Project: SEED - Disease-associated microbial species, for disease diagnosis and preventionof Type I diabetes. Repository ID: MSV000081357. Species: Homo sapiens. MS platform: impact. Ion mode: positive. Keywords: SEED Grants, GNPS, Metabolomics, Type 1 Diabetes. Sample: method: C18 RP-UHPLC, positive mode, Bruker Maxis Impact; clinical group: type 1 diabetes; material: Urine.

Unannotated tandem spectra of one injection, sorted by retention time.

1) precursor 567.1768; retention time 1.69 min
idx	peak_mz	Height (%)
1	142.0178	4
2	206.0497	5
3	236.0592	3
4	245.0934	7
5	259.0774	46
6	260.0788	10
7	277.0880	100
8	278.0888	14
9	287.1017	8
10	295.0956	6
11	303.0731	33
12	304.0811	7
13	305.0809	6
14	312.0729	19
15	321.0775	9
16	339.0898	4
17	344.1285	12
18	345.1256	5
19	435.1180	3
20	479.1982	8
21	523.1842	4
22	567.1761	13

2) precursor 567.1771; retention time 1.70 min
idx	peak_mz	Height (%)
1	206.0497	4
2	245.0930	6
3	259.0772	43
4	260.0750	6
5	277.0872	100
6	278.0908	15
7	287.1024	9
8	295.0977	6
9	303.0718	26
10	304.0798	4
11	305.0797	4
12	312.0723	15
13	321.0767	7
14	339.0910	4
15	344.1298	15
16	345.1143	4
17	395.1259	3
18	479.1983	7
19	504.1060	3
20	523.1845	4
21	567.1770	13

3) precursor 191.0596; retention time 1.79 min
idx	peak_mz	Height (%)
1	91.0545	100
2	96.0157	5
3	97.9907	7
4	116.0038	5
5	124.0072	20
6	140.0034	11
7	142.0184	38
8	158.0127	14
9	160.0299	32
10	162.0357	3
11	162.0572	9
12	176.0250	3
13	178.0392	8
14	185.0239	4

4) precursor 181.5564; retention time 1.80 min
idx	peak_mz	Height (%)
1	77.0381	6
2	91.0544	100
3	92.0565	6
4	95.0489	5
5	97.9904	6
6	105.0354	31
7	106.0361	6
8	107.0502	3
9	113.9645	4
10	116.0031	7
11	120.0797	5
12	124.0087	20
13	134.0155	3
14	139.0314	7
15	140.0020	6
16	142.0187	42
17	146.0130	4
18	157.0271	4
19	158.0146	7
20	160.0296	51
21	163.0390	4
22	178.0379	12

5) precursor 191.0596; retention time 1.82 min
idx	peak_mz	Height (%)
1	72.0817	4
2	83.0600	4
3	91.0545	100
4	92.0566	4
5	97.9926	8
6	112.0094	4
7	116.0032	4
8	124.0077	20
9	140.0029	14
10	141.0336	3
11	142.0191	37
12	158.0144	12
13	160.0296	35
14	161.0335	3
15	162.0569	9
16	176.0238	9
17	178.0403	13
18	185.0244	7

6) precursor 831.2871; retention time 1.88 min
idx	peak_mz	Height (%)
1	259.0771	15
2	277.0872	40
3	278.0900	7
4	287.1011	4
5	303.0697	3
6	309.0832	4
7	312.0730	4
8	321.0780	4
9	344.1295	23
10	345.1288	6
11	395.1305	5
12	435.1228	14
13	462.1702	5
14	479.1975	18
15	480.1985	7
16	523.1869	19
17	524.1929	6
18	567.1770	100
19	568.1794	32
20	569.1815	6

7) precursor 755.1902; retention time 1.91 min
idx	peak_mz	Height (%)
1	259.0768	45
2	277.0871	100
3	278.0907	16
4	287.0998	12
5	295.0975	8
6	303.0677	7
7	321.0770	18
8	339.0878	24
9	344.1292	29
10	345.1271	7
11	395.1292	6
12	462.1700	8
13	479.1970	25
14	480.1980	6
15	491.0792	29
16	492.0821	6
17	509.0903	19
18	510.0934	6
19	523.1867	21
20	524.1907	7
21	567.1760	90
22	568.1790	28

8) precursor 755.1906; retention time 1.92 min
idx	peak_mz	Height (%)
1	259.0774	48
2	260.0800	6
3	277.0873	100
4	278.0888	16
5	287.1025	14
6	295.0991	8
7	303.0666	6
8	321.0783	17
9	339.0880	25
10	344.1292	24
11	345.1211	5
12	395.1271	5
13	462.1731	7
14	479.1985	20
15	480.2017	7
16	491.0814	23
17	492.0861	6
18	509.0907	22
19	523.1885	16
20	524.1879	5
21	567.1772	80
22	568.1799	24

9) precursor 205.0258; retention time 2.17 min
idx	peak_mz	Height (%)
1	84.9595	100
2	98.9870	44
3	102.9707	15
4	116.9983	21
5	120.9797	5
6	135.0079	26
7	144.1398	5
8	144.9937	25
9	153.0170	6
10	163.0047	15
11	174.9892	12
12	181.0156	13
13	192.9970	6

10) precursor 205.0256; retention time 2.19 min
idx	peak_mz	Height (%)
1	84.9600	100
2	98.9864	47
3	102.9695	16
4	116.9989	29
5	130.0667	7
6	132.0446	7
7	135.0090	27
8	142.0175	5
9	144.1409	6
10	144.9931	18
11	153.0197	15
12	156.9737	7
13	163.0029	27
14	174.9859	12
15	181.0131	9
16	184.9745	7

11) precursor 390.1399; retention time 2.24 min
idx	peak_mz	Height (%)
1	119.0501	6
2	121.0290	14
3	137.0599	100
4	138.0643	14
5	141.0182	13
6	163.0074	6
7	177.0549	13
8	179.0715	18
9	181.0178	10
10	195.0663	6
11	199.0005	9
12	199.0300	16
13	217.0399	16
14	225.0770	6
15	241.0630	6
16	244.1110	9
17	251.0924	38
18	259.0618	6
19	262.9917	17
20	270.9143	7
21	294.0709	6
22	305.0105	6

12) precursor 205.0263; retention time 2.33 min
idx	peak_mz	Height (%)
1	84.9595	100
2	95.0495	5
3	98.9874	64
4	102.9716	16
5	116.9976	38
6	120.9812	9
7	123.0826	6
8	130.0647	11
9	135.0090	34
10	144.9949	24
11	153.0178	10
12	156.9766	14
13	157.0728	7
14	163.0037	14
15	174.9869	20
16	178.0506	7
17	184.9689	7

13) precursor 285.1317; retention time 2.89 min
idx	peak_mz	Height (%)
1	107.0497	100
2	108.0537	5
3	122.0280	11
4	124.0080	8
5	142.0185	19
6	160.0291	19
7	164.0386	4
8	178.0400	11
9	207.0548	4
10	238.0060	3
11	283.1154	4
12	285.1310	5

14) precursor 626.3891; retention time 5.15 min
idx	peak_mz	Height (%)
1	141.0195	7
2	201.1637	4
3	255.2133	4
4	283.2426	4
5	357.2793	8
6	379.2991	6
7	383.3336	19
8	393.9715	4
9	397.3144	14
10	401.3444	11
11	415.3229	28
12	416.3261	12
13	433.3326	8
14	435.2068	4
15	463.2056	4
16	478.9921	8
17	541.0073	10
18	583.2608	4
19	622.0248	4
20	622.9501	4
21	623.0322	100
22	624.0375	28

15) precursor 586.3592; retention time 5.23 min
idx	peak_mz	Height (%)
1	135.1172	3
2	141.0194	11
3	215.1845	4
4	243.2115	4
5	297.1257	3
6	321.2614	4
7	339.2697	9
8	355.2682	5
9	357.2198	3
10	357.2807	100
11	358.2835	29
12	359.2865	3
13	415.2821	8
14	515.3075	5
15	583.2496	4

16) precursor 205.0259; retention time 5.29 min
idx	peak_mz	Height (%)
1	56.9661	5
2	84.9602	100
3	98.9865	41
4	102.9707	19
5	116.9964	29
6	120.9800	9
7	135.0086	21
8	144.9935	26
9	153.0206	13
10	163.0040	15
11	181.0148	11

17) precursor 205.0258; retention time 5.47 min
idx	peak_mz	Height (%)
1	84.9599	100
2	98.9872	60
3	102.9701	23
4	116.9982	31
5	120.9800	6
6	135.0089	27
7	144.9935	25
8	153.0196	8
9	163.0035	25
10	174.9861	5
11	181.0153	9

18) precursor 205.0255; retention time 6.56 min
idx	peak_mz	Height (%)
1	84.9597	100
2	98.9872	47
3	102.9703	19
4	116.9985	31
5	120.9824	6
6	135.0086	29
7	138.9913	4
8	144.9933	23
9	153.0171	10
10	163.0037	23
11	181.0132	8

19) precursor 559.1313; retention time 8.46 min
idx	peak_mz	Height (%)
1	158.9674	6
2	240.9204	8
3	322.8709	5
4	422.8254	5
5	559.1335	100

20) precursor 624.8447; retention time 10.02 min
idx	peak_mz	Height (%)
1	90.9760	4
2	158.9659	10
3	216.9249	9
4	218.9215	3
5	226.9523	15
6	540.0065	12
7	558.0189	3
8	621.4130	4
9	622.0289	100
10	622.4232	3
11	623.0323	15

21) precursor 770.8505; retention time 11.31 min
idx	peak_mz	Height (%)
1	90.9780	4
2	158.9656	16
3	226.9528	100
4	265.9634	3
5	294.9391	6
6	362.9279	19
7	430.9102	12

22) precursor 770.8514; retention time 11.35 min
idx	peak_mz	Height (%)
1	90.9765	6
2	158.9657	17
3	226.9530	100
4	265.9647	4
5	294.9397	7
6	362.9258	21
7	430.9148	14

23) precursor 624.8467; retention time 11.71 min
idx	peak_mz	Height (%)
1	80.9498	7
2	90.9771	7
3	129.9861	5
4	135.0059	4
5	149.0203	6
6	158.9655	23
7	216.9245	27
8	218.9213	7
9	226.9539	50
10	227.9551	4
11	243.9415	4
12	265.9646	8
13	284.9931	6
14	393.9699	3
15	455.9870	4
16	477.9865	4
17	540.0145	7
18	558.0167	3
19	621.9365	4
20	622.0302	100
21	622.4116	4
22	623.0302	12

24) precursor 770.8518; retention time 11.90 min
idx	peak_mz	Height (%)
1	90.9769	4
2	158.9656	17
3	226.9529	100
4	265.9641	4
5	294.9426	8
6	362.9282	17
7	430.9143	13

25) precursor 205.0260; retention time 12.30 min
idx	peak_mz	Height (%)
1	84.9600	100
2	98.9869	47
3	102.9704	17
4	116.9776	3
5	116.9979	27
6	120.9822	7
7	135.0085	16
8	144.9926	27
9	153.0199	12
10	163.0033	21
11	181.0144	7

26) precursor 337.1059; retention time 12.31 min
idx	peak_mz	Height (%)
1	84.9600	17
2	102.9707	4
3	140.9169	3
4	158.9283	36
5	170.9315	3
6	176.9393	24
7	186.9245	18
8	194.9511	18
9	204.9341	14
10	214.9185	42
11	222.9458	26
12	232.9296	75
13	233.9351	3
14	234.9308	3
15	236.9202	3
16	240.9568	3
17	250.9402	100
18	251.9460	4
19	254.9301	3
20	268.9489	11
21	337.1071	13

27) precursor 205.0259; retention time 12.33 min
idx	peak_mz	Height (%)
1	84.9598	100
2	98.9867	46
3	102.9708	21
4	116.9980	28
5	120.9808	4
6	135.0087	23
7	144.9928	25
8	153.0190	5
9	163.0040	22
10	181.0145	9
